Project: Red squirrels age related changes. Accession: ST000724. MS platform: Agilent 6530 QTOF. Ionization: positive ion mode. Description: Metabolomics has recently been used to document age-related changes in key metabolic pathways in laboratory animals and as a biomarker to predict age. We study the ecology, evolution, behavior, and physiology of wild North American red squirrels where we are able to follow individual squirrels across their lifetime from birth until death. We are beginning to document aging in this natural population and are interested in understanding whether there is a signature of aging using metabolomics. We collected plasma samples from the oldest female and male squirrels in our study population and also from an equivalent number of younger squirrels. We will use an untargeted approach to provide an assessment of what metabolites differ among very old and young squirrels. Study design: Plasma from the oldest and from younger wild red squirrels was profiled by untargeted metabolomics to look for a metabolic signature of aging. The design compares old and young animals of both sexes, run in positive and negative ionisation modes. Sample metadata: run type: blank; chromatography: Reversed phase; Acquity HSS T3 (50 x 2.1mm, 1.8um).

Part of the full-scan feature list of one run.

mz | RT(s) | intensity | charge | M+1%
994.675 | 1350 | 3.1e3 | 1 | 72
465.355 | 1351 | 1.8e4 | 1 | 30
529.343 | 1351 | 1.1e4 | - | -
530.333 | 1351 | 1.0e4 | - | -
401.269 | 1351 | 6.7e3 | 1 | 27
295.225 | 1351 | 4.2e3 | - | -
536.369 | 1351 | 3.6e3 | - | -
391.288 | 1351 | 3.2e3 | - | -
274.655 | 1351 | 1.8e4 | 2 | 32
512.458 | 1351 | 1.7e4 | 1 | 38
355.282 | 1351 | 1.2e4 | - | -
998.698 | 1351 | 7.6e3 | - | -
283.641 | 1351 | 4.6e3 | - | -
529.827 | 1351 | 3.4e3 | - | -
372.309 | 1351 | 3.2e3 | - | -
304.154 | 1351 | 3.2e3 | - | -
263.234 | 1351 | 3.1e3 | - | -
684.574 | 1352 | 3.7e3 | 1 | 51
474.334 | 1352 | 3.6e3 | - | -
471.319 | 1352 | 3.4e3 | - | -
413.768 | 1352 | 6.1e3 | 2 | 67
413.277 | 1352 | 5.0e3 | - | -
256.264 | 1352 | 3.9e3 | - | -
393.300 | 1353 | 1.1e4 | 1 | 29
538.482 | 1353 | 9.2e3 | - | -
260.657 | 1353 | 8.2e3 | 2 | 39
341.181 | 1353 | 7.6e3 | 1 | 26
359.153 | 1353 | 6.5e3 | - | -
451.364 | 1353 | 5.2e3 | - | -
972.715 | 1353 | 5.0e3 | 1 | 55
375.290 | 1353 | 4.2e3 | - | -
312.306 | 1353 | 4.0e3 | - | -
992.705 | 1353 | 3.1e3 | 1 | 70
399.770 | 1353 | 1.5e4 | 2 | 50
595.402 | 1353 | 1.5e4 | - | -
159.093 | 1353 | 8.1e3 | 2 | 24
970.707 | 1353 | 7.9e3 | - | -
690.434 | 1353 | 7.3e3 | 1 | 47
477.357 | 1353 | 7.0e3 | 1 | 42
619.416 | 1353 | 5.4e3 | 1 | 61
